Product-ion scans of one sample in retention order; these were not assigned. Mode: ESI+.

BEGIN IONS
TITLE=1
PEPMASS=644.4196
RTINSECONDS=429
98.0185 389
121.0161 805
137.0097 481
153.0049 999
158.9628 398
171.0169 351
173.1080 379
260.9308 361
283.2834 444
302.1347 435
392.1605 379
394.2957 351
399.7364 379
578.9006 435
END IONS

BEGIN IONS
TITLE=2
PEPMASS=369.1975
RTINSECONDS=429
116.0607 999
135.0798 717
147.1294 956
148.1257 630
166.1229 804
245.0322 717
299.0740 956
300.1419 565
324.3365 978
END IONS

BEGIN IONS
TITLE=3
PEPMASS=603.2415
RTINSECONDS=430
107.9630 745
173.0792 600
195.0014 818
262.0862 854
267.0553 654
267.0846 763
286.9195 745
316.0566 708
325.0896 618
336.9297 654
448.0988 690
481.1871 727
517.3580 727
601.4748 999
END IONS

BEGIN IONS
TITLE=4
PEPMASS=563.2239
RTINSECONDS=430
146.9870 506
222.9124 547
226.9449 465
260.1180 643
264.2720 657
284.2792 424
310.2945 397
371.1779 438
377.2455 438
422.7393 451
514.3837 493
559.3680 506
560.4008 999
561.3891 848
END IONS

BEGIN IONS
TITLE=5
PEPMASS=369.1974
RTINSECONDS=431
121.0969 999
161.1329 979
170.0044 98
171.0479 920
192.9720 882
284.0372 98
324.3183 823
367.1279 784
END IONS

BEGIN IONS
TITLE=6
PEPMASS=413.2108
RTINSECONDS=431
137.0109 908
143.0182 999
174.0517 386
294.9268 454
314.9566 999
371.1634 727
411.2537 250
END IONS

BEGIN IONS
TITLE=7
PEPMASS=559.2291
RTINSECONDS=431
125.0557 999
205.1062 948
216.9091 694
250.1771 711
282.2790 576
311.2975 813
317.1078 779
323.9383 728
371.1582 966
413.2014 610
440.9145 694
513.4038 898
556.3493 542
557.4531 796
END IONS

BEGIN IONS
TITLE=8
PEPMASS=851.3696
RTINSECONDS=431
265.9632 650
311.9229 634
325.2722 587
331.8885 856
337.1009 587
372.1750 571
379.9363 904
486.7337 571
505.7886 777
608.1299 587
676.0112 920
748.6808 904
781.5612 682
808.0003 999
END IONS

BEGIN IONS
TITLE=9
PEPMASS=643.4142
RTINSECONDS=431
118.9948 425
121.0128 435
129.0871 465
153.0047 623
153.9984 415
223.0726 495
255.2233 435
286.8482 435
290.2323 415
322.9647 485
391.3047 999
392.3097 406
641.3752 534
641.4246 475
END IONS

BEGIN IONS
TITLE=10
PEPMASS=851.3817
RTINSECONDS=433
114.0900 843
133.9807 640
162.9088 749
226.9443 702
243.9364 671
279.0813 687
313.1966 843
379.9091 655
388.8405 733
537.3901 905
749.5196 640
751.3679 796
807.9729 999
848.8035 749
END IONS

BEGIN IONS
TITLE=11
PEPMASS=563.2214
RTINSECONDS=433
155.0275 458
184.8833 327
222.0186 383
223.0042 327
237.1120 458
249.1614 345
282.2823 345
340.3426 355
361.1879 317
515.3267 588
522.5807 364
560.4221 374
561.3807 999
561.3911 402
END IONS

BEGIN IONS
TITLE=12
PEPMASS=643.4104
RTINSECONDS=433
104.9770 256
121.0137 610
137.0063 453
139.0178 302
155.0226 261
171.0158 325
200.8586 279
226.9506 302
283.2667 238
391.2945 378
392.3079 314
407.0388 366
624.4142 238
641.4207 999
END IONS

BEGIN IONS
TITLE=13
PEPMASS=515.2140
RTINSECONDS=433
115.0123 981
143.0134 740
181.0659 814
198.9620 814
348.1784 722
359.2199 647
380.2739 722
381.2681 684
410.7453 777
411.7300 999
466.1478 796
479.6901 574
491.0551 629
506.9933 574
END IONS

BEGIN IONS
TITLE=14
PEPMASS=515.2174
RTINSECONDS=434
106.9994 785
114.9313 999
142.9350 528
143.0112 557
175.0353 543
246.9893 614
356.7690 528
382.2057 543
395.1773 485
435.2415 528
472.2182 485
511.3141 485
513.2733 485
513.4360 543
END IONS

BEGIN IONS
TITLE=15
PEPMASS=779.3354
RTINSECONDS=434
144.9240 759
179.9725 759
300.9768 899
311.2909 799
313.2216 899
333.3335 839
356.1490 759
399.2231 879
421.2224 719
440.1464 739
532.7811 999
597.6681 879
609.8251 759
777.6055 719
END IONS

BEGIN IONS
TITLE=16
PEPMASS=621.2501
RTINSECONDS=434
107.9671 643
152.9803 767
222.9183 999
242.9585 696
270.8642 678
297.2799 696
313.1899 643
329.2438 732
369.8791 999
443.3799 714
456.8279 696
505.7399 749
546.2610 964
619.4006 821
END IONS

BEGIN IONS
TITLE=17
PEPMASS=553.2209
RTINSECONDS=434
121.9527 359
184.8890 341
225.0360 333
243.1323 504
268.8568 384
325.2690 376
326.0447 333
326.2784 341
371.0705 376
513.4180 376
522.3085 444
550.6150 427
551.3480 444
551.6282 999
END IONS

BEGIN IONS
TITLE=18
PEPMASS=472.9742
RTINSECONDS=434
96.8594 270
116.0523 308
172.1129 308
184.8809 240
199.0212 135
202.8580 173
279.1183 330
284.8163 330
376.3259 330
402.9419 203
468.5535 173
470.3517 218
471.2456 300
471.3282 999
END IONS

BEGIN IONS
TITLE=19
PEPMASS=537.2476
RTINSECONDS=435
130.1613 735
158.9603 999
184.8896 810
203.0480 226
301.1460 716
312.8167 641
350.8504 924
399.1953 471
404.7938 829
430.2732 471
440.8022 509
458.3478 773
532.8454 773
535.5962 924
END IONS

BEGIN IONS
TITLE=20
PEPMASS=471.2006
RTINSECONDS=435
149.0257 865
172.1121 884
173.1210 826
176.9363 788
184.8917 730
231.9159 96
238.0725 807
240.7239 788
286.0233 941
288.0330 423
383.1790 557
400.1462 845
430.2113 999
469.3983 596
END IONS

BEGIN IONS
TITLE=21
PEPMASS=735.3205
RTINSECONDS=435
158.9628 861
184.0672 654
184.1104 879
220.1309 844
274.9048 671
320.8841 792
362.3012 844
386.8029 999
409.2950 740
567.2089 654
575.1570 706
621.4742 775
669.0288 671
732.4391 671
END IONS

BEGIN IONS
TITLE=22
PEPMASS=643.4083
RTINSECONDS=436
121.0121 999
137.0070 622
138.9092 218
153.0042 595
173.0163 246
198.9566 205
202.8665 195
284.2623 242
304.9710 186
324.8456 209
335.2148 237
371.1606 186
606.4043 205
641.4317 701
END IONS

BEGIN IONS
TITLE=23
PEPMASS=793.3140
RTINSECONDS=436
121.0073 683
226.9468 666
320.8796 733
345.1588 783
355.9048 683
357.1487 699
390.9238 799
447.9596 699
470.1488 766
506.8147 633
622.6259 649
661.1605 932
726.3438 999
740.6979 716
END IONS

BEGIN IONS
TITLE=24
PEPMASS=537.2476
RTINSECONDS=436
125.0981 999
129.9933 660
162.9928 642
282.2759 910
283.0522 518
285.2799 571
288.8306 178
303.7973 464
310.2032 553
329.7747 589
371.1609 571
457.3470 464
465.2678 767
535.3612 339
END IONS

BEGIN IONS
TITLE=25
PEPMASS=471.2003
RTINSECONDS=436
108.0664 560
116.0499 739
128.1460 659
128.9539 640
129.9865 600
135.0080 640
172.1169 659
197.9724 560
208.0756 999
286.0435 939
287.0238 620
317.9841 759
345.4027 560
354.9142 620
END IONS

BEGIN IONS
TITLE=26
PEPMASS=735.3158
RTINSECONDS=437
175.0010 781
213.0109 708
231.0649 781
238.9085 817
291.1216 708
296.1554 726
320.8582 690
361.9716 927
362.9227 763
395.2880 690
422.3259 999
573.4065 745
670.4399 945
698.4933 817
END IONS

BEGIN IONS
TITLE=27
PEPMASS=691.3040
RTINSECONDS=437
226.9441 745
301.8716 711
312.8835 592
361.1315 643
363.1616 999
385.1723 694
415.4745 728
529.4006 745
566.4838 982
620.8888 660
638.6992 626
655.4462 762
688.4671 609
688.6290 609
END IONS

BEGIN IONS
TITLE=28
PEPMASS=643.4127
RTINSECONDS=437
137.0076 525
153.0027 505
158.9652 474
184.8916 463
196.0310 535
230.0043 525
255.2331 999
286.9463 484
391.3112 535
449.7346 535
606.8747 505
641.4117 566
641.4534 525
643.4158 525
END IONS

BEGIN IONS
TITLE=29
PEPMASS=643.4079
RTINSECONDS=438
119.0513 500
121.0118 710
122.0191 438
123.0077 403
137.0090 999
138.0052 456
153.0033 456
160.0560 473
284.2587 386
357.1522 464
493.2894 403
551.2444 508
561.3979 482
641.4268 780
END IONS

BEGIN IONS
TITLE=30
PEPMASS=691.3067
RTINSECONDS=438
158.9704 999
177.1109 845
226.9465 864
252.8665 711
296.8886 672
388.8485 691
538.5846 691
605.4180 807
629.4175 691
656.4194 941
680.1108 884
688.4682 807
689.4332 691
689.5103 788
END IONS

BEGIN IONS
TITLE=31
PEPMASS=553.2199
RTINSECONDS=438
120.9897 447
157.0613 380
184.8915 400
237.1121 390
258.8193 342
282.2728 380
300.0657 466
346.3279 476
419.1862 400
550.6090 609
550.6364 485
551.2257 438
551.6072 466
551.6415 999
END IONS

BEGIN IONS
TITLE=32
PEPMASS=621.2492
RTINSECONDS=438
128.9493 401
208.0841 419
240.9769 428
252.8696 392
297.2728 490
327.6708 401
371.1545 357
420.2301 383
471.9670 392
478.3443 366
488.8217 383
539.2360 366
584.8849 999
618.2776 366
END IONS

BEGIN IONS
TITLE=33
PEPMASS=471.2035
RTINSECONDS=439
107.9670 361
116.0520 999
128.1414 416
138.0356 278
158.1356 379
166.1689 296
169.0081 240
172.1114 351
264.0614 472
390.6599 130
418.9418 46
469.3289 287
469.3763 398
END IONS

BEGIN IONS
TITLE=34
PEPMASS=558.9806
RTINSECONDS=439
158.0230 579
184.8896 999
203.1924 261
203.8625 608
229.0211 738
261.9505 536
315.8439 449
333.1733 391
355.0677 521
387.2332 449
499.4260 550
543.3941 391
556.3456 391
557.4296 449
END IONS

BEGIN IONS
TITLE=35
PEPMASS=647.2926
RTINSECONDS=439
116.0777 709
123.0099 666
124.0207 970
125.0223 608
172.1063 550
306.1257 594
371.1736 565
423.2791 565
512.9214 608
561.3845 999
561.4177 709
588.8643 565
605.3749 550
641.8563 594
END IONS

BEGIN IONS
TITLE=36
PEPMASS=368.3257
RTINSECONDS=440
113.0951 977
153.9021 106
158.8848 765
176.9705 956
267.0094 701
274.2252 383
282.2757 914
284.0238 808
284.2989 510
285.0175 383
301.1008 850
307.1992 638
324.3181 999
348.2156 489
END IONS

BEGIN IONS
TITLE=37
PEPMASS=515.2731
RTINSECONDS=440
115.0220 500
125.0958 500
143.0253 589
161.0294 384
173.1130 448
184.8834 602
191.9064 474
194.1516 512
256.2354 448
302.0962 384
338.2420 448
344.1940 679
368.1926 512
513.4129 999
END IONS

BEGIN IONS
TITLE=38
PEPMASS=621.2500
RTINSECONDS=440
160.0484 756
162.9368 635
185.8969 621
211.1558 802
252.9962 817
311.2870 742
329.1784 711
336.7941 666
448.3047 560
577.3255 575
579.3357 621
584.3625 742
619.3519 742
619.4164 999
END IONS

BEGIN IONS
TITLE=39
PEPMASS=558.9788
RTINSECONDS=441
157.0839 895
177.1137 874
184.8863 832
216.9153 666
229.0365 728
277.0076 853
305.1484 853
353.2142 624
378.9909 749
413.2788 936
521.8584 624
527.2736 915
557.3552 791
557.4257 999
END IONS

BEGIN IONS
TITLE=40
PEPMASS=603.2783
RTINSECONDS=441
178.9967 709
179.9992 672
180.9778 672
196.0060 872
204.7816 999
220.8609 781
252.8741 709
265.9571 763
323.1941 709
465.1478 836
518.3634 745
544.0770 908
557.4116 690
600.6253 745
END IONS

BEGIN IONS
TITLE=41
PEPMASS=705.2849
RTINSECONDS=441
184.8863 439
226.9488 999
304.1529 658
322.1662 487
326.0987 475
351.2345 768
364.7641 646
371.1664 658
503.1340 536
524.8771 548
537.3896 524
598.8853 451
599.5430 451
691.8189 500
END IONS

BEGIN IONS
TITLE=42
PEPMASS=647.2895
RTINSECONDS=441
107.0818 671
121.0139 716
129.9889 686
137.0059 731
139.0125 611
226.9539 746
243.9398 999
286.1311 701
374.9066 626
415.8439 626
490.2799 626
561.3373 641
603.4185 716
606.3898 671
END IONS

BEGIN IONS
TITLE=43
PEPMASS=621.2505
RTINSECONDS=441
185.8863 686
187.1474 686
224.8809 656
302.8546 656
347.7854 671
397.1977 566
509.0530 761
540.8739 820
577.3501 566
584.1511 999
589.7347 656
591.3743 611
615.7274 566
619.4424 715
END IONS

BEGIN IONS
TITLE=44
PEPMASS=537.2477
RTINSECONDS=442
182.8837 859
185.8835 759
186.9133 759
195.1292 999
213.0836 859
221.7935 799
224.0578 879
230.7867 819
265.0162 939
344.4085 999
369.2210 919
399.7920 879
464.2381 919
481.3223 879
END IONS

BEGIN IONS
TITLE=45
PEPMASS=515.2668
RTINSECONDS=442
115.0210 829
133.0311 773
151.1078 698
155.0500 622
175.0327 641
192.9971 829
255.2268 716
281.0601 811
342.7743 999
353.9888 641
377.2222 603
404.1973 679
416.1320 943
499.2353 584
END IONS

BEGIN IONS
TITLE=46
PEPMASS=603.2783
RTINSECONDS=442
123.9344 596
143.0850 806
162.9725 718
175.9502 736
184.8971 964
194.9992 859
198.9939 824
215.9925 683
396.2304 701
517.3810 859
518.3483 806
518.3950 683
559.3160 736
601.4102 999
END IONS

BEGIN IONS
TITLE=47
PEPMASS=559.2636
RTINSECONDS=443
133.9855 707
144.0747 827
173.0765 810
226.9419 758
285.2934 689
301.2028 827
303.1768 707
377.1835 810
391.0104 844
407.1637 948
504.8719 776
519.3516 689
537.3525 999
546.4098 776
END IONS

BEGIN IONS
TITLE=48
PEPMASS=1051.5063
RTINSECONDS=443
129.0488 111
265.9711 85
301.2289 107
320.8832 89
362.9178 83
426.8617 87
432.6792 81
530.0511 89
535.6192 96
537.3906 999
538.3943 336
539.3919 168
546.6378 85
557.7874 90
END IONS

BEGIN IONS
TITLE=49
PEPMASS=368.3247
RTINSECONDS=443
107.0509 915
112.0816 999
121.0642 957
133.1000 832
167.0373 707
199.0970 707
253.1009 500
272.0841 479
283.2498 957
301.2082 603
324.3256 853
326.6739 437
352.3842 749
END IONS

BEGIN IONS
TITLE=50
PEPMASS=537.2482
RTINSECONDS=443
128.9516 754
129.1416 848
155.1616 810
157.0589 943
166.9216 716
184.8839 848
204.1811 999
244.8390 773
285.8248 829
288.8577 999
319.8074 698
355.0831 698
496.3401 848
503.2991 773
END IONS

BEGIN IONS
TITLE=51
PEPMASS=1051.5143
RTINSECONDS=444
116.0414 24
369.1964 23
537.2687 34
537.3933 999
538.3934 303
539.3933 136
540.3992 29
END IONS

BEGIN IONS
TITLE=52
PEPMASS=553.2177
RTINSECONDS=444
115.9599 370
118.0935 350
129.9820 420
182.8972 340
236.2336 519
280.3132 410
298.3516 779
301.2078 999
385.1880 360
518.3497 450
518.8483 400
550.6176 689
551.2571 370
551.6276 410
END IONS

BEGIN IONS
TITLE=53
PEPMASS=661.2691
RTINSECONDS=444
101.0924 572
121.0095 363
123.1160 518
170.9622 345
222.8856 390
301.2125 999
320.8582 381
331.2076 372
344.8002 390
354.9181 336
391.2584 354
419.3170 409
658.4305 418
659.5852 418
END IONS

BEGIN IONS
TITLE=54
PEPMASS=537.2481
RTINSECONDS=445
144.0056 802
184.8865 606
207.0323 704
241.0083 655
288.1346 737
351.0111 574
369.2010 999
372.1528 754
448.3731 655
458.3654 754
499.5161 655
504.8413 917
523.0781 672
535.1639 704
END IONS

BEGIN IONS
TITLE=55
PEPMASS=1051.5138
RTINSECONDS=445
537.3934 999
538.3973 418
539.3953 221
540.3915 21
END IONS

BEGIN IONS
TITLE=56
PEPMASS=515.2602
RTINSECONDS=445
115.0245 830
116.8684 847
123.0432 999
143.0188 796
159.1386 914
172.9563 813
226.9482 881
228.8319 762
236.0259 762
257.2444 830
261.8738 678
322.3041 813
381.2729 965
493.9714 762
END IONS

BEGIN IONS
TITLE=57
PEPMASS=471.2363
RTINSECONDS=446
107.9714 355
109.1035 411
116.0544 401
139.1230 373
172.1173 999
173.1265 411
207.1411 514
208.0731 486
235.1614 355
273.1031 569
340.7474 448
362.1956 448
467.2152 467
468.3042 448
END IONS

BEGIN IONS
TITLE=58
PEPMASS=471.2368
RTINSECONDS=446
116.0536 606
156.9793 671
172.1123 999
250.8487 540
258.8102 655
303.9886 655
306.1090 655
354.9597 737
377.2304 508
380.4689 704
381.3661 704
439.1496 573
467.0905 704
469.3169 622
END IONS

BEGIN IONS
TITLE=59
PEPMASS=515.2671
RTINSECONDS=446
105.0037 574
143.0149 999
158.9529 629
158.9705 492
172.0623 670
263.8582 479
468.0674 356
468.2224 520
477.2011 424
485.3483 465
486.5285 369
487.3366 452
496.5846 834
513.5448 369
END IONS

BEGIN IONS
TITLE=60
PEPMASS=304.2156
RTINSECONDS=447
129.0716 361
145.0967 213
148.0483 326
212.2398 999
213.2349 156
247.7534 35
273.1031 269
288.1279 290
END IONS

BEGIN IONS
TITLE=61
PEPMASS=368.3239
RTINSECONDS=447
116.0522 787
144.9984 634
163.8275 922
216.8422 557
282.1325 134
282.2729 710
325.3304 595
326.3327 999
340.7988 269
348.9391 96
352.3174 557
END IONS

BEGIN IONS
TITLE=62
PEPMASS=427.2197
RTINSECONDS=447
190.1573 999
191.0613 586
198.8025 825
235.0576 934
242.8502 803
311.2932 999
324.3296 434
329.1539 521
349.7333 369
357.1341 608
398.2261 782
410.4357 738
425.3463 652
425.3873 868
END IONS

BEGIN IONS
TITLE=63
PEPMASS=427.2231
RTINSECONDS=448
130.0729 683
158.8927 583
172.9929 716
184.8946 666
185.8864 616
201.1327 633
311.2734 749
311.2858 716
311.2928 999
312.2979 733
387.2732 566
389.2575 799
414.1576 816
425.2477 766
END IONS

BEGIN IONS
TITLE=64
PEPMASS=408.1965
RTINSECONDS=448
101.0025 455
108.0355 477
109.0452 477
110.9174 466
139.1112 655
150.0879 999
151.1006 577
164.1052 555
192.1352 533
206.1467 488
250.1745 488
339.3014 555
346.1915 466
369.1348 511
END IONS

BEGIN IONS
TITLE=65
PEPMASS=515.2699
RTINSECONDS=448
104.9996 307
115.0225 785
129.9844 307
133.0370 470
143.0132 999
155.0576 401
158.9654 495
159.1185 350
176.1405 461
198.1463 495
219.2255 478
255.0713 410
353.3192 316
353.8057 333
END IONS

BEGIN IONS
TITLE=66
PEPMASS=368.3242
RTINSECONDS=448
184.9000 815
195.0405 522
213.7787 569
257.1479 692
266.9124 584
268.2537 569
283.0492 800
311.1296 522
317.0376 600
322.2540 538
324.3262 999
326.3290 615
326.9945 538
356.9874 615
END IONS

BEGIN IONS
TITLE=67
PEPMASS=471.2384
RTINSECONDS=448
107.9640 565
116.0540 589
131.9934 433
133.9695 614
137.9820 589
172.1138 999
173.1107 445
178.9302 433
184.8892 626
307.8001 602
371.2127 505
375.1651 409
467.7099 409
468.2955 662
END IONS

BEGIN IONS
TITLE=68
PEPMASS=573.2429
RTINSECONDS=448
129.9844 874
150.0919 916
169.1042 958
206.2369 999
267.1010 854
287.1422 916
353.2631 728
369.1487 958
372.1681 791
407.2324 854
487.4551 791
519.8375 770
540.3478 937
569.8812 770
END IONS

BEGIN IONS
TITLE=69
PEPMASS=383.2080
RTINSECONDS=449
101.0565 999
115.0766 672
138.0615 612
162.1378 510
181.9377 530
193.0498 774
215.0668 612
243.1510 938
299.0913 102
327.1671 713
END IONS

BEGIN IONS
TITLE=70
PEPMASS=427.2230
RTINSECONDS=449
135.8326 600
178.1377 236
221.8322 545
293.8790 218
309.2752 563
311.2940 636
311.9551 273
366.8807 91
379.1887 745
384.2124 400
424.5132 999
END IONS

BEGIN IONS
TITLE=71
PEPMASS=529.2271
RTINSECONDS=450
115.1150 884
143.0541 999
158.9603 524
167.1815 704
182.8866 622
194.8237 868
213.1651 442
217.0707 639
429.3203 524
431.4012 770
501.3590 557
514.3702 671
526.3192 770
526.3648 851
END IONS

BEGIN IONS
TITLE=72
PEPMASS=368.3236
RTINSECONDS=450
123.1160 915
133.0657 520
184.8999 749
197.0300 749
275.0436 791
282.2661 624
331.2259 999
364.0576 791
366.1530 604
366.2939 500
END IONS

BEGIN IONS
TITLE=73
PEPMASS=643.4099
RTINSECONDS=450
121.0139 261
137.0079 304
153.0012 453
155.0206 273
171.0143 267
178.8130 285
245.2379 273
255.1189 298
256.2307 267
282.2828 298
283.2696 620
284.2706 267
391.3055 999
391.3413 273
END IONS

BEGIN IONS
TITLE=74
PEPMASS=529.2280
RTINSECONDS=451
115.0296 589
123.1139 461
140.1477 679
143.0166 999
199.1607 666
228.9734 525
253.8839 538
305.1313 474
409.9883 551
450.7995 691
453.3555 461
483.3657 615
526.3103 602
527.3061 960
END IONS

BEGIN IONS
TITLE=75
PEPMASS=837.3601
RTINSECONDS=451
106.9686 655
129.9890 688
158.9554 720
200.8732 720
226.9530 835
252.0795 704
264.0878 671
304.8046 655
321.1867 606
323.1479 720
388.8689 606
519.2706 671
537.4012 999
720.4351 671
END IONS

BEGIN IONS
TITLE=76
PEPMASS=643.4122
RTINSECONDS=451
121.0160 484
137.0098 962
138.0054 343
153.0023 447
155.0171 300
157.0267 319
184.8892 325
269.8860 319
283.2597 999
371.2856 300
374.2848 368
391.3076 319
640.4258 319
641.4291 313
END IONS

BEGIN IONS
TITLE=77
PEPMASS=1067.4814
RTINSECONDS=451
158.9604 392
200.8622 446
216.9259 392
222.8561 410
227.9507 419
255.7138 428
310.8840 473
317.0802 473
336.9811 401
420.8962 384
537.3810 375
553.3693 999
558.3757 410
732.8494 464
END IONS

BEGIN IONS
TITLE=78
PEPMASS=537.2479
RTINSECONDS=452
129.9845 644
133.0842 999
180.8604 694
209.1368 914
226.8734 644
232.8903 813
265.9056 728
270.7502 728
282.2798 762
314.8552 745
341.7403 779
476.0110 728
495.0384 660
507.3131 762
END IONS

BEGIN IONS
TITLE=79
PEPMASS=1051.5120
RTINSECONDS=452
537.3939 999
538.3962 360
539.3961 101
540.4006 28
END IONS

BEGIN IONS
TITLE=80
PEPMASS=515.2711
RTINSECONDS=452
105.0049 306
107.9694 179
115.0196 168
116.8922 158
117.0170 271
143.0169 999
145.0081 130
163.0287 168
185.0003 144
197.0303 144
227.0653 144
261.1273 137
474.3190 141
512.4994 141
END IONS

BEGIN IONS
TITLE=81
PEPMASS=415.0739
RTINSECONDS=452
140.9578 105
143.1234 53
170.9990 431
172.1157 631
193.0556 484
243.0800 337
243.9123 368
287.1425 431
303.1878 484
349.1644 231
372.1646 421
413.3228 999
END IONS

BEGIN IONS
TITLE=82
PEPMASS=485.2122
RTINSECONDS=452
129.9392 250
158.9631 666
175.0594 770
231.1259 916
278.9925 333
302.7374 811
360.8223 104
440.3310 687
457.3352 333
481.9697 583
483.3470 999
END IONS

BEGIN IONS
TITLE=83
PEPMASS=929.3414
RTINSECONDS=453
172.1166 253
175.1173 153
226.9506 159
236.9351 138
345.1964 138
371.1632 141
409.8718 129
413.2674 138
415.1874 999
416.1913 300
418.1919 150
537.3942 364
538.3931 209
927.2525 132
END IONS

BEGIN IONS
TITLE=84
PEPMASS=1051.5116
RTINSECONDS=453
537.3933 999
538.3966 419
539.3943 141
540.3992 30
END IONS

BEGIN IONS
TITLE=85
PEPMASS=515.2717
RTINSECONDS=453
105.0017 285
105.0201 156
105.8641 150
106.0075 156
108.0790 160
115.0218 320
130.1615 173
134.9735 184
143.0157 999
144.0206 350
158.9630 139
161.0243 258
163.0235 187
381.2846 122
END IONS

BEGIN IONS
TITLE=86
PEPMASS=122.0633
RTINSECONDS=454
106.0642 934
107.0730 999
108.0769 413
END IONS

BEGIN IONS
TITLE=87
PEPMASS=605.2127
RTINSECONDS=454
180.9811 250
184.8866 250
195.9867 262
197.9705 345
251.0064 309
354.7199 250
418.1732 315
524.3489 375
537.3951 999
538.3937 291
539.3892 380
582.1477 256
603.4018 815
603.4532 410
END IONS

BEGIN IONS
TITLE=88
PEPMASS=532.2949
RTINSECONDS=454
115.0178 483
136.1158 284
143.0149 999
163.0312 265
177.1166 284
184.8847 265
193.0531 278
211.0216 364
212.9880 278
401.2663 278
497.8096 258
513.6216 351
529.2413 265
529.3712 483
END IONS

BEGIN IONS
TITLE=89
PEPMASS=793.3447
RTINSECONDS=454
193.0334 672
226.9484 862
233.0785 793
260.9253 758
277.1802 638
317.8746 896
348.8444 724
353.1623 999
404.7863 706
467.1895 689
537.3898 896
758.9063 758
787.5950 654
788.8746 964
END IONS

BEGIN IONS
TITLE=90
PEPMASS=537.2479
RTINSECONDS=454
133.9051 511
155.0282 677
173.8580 566
215.9845 544
241.8372 533
278.7764 522
338.0490 511
369.2068 999
375.6783 577
387.2892 511
418.4827 644
467.8739 700
497.8675 522
524.5816 555
END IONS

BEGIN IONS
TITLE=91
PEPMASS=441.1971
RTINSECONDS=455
96.9399 409
139.0057 817
153.0519 749
180.9406 862
184.8974 999
255.2527 794
270.3147 930
311.2844 908
371.1478 658
372.1569 386
392.3069 409
426.2829 885
427.1298 862
438.2078 500
END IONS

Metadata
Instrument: maXis
Run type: standard
Material: natural product library compound MLS001141366
Method: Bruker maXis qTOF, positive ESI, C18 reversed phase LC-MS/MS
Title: NIH Natural Products Library
Accession: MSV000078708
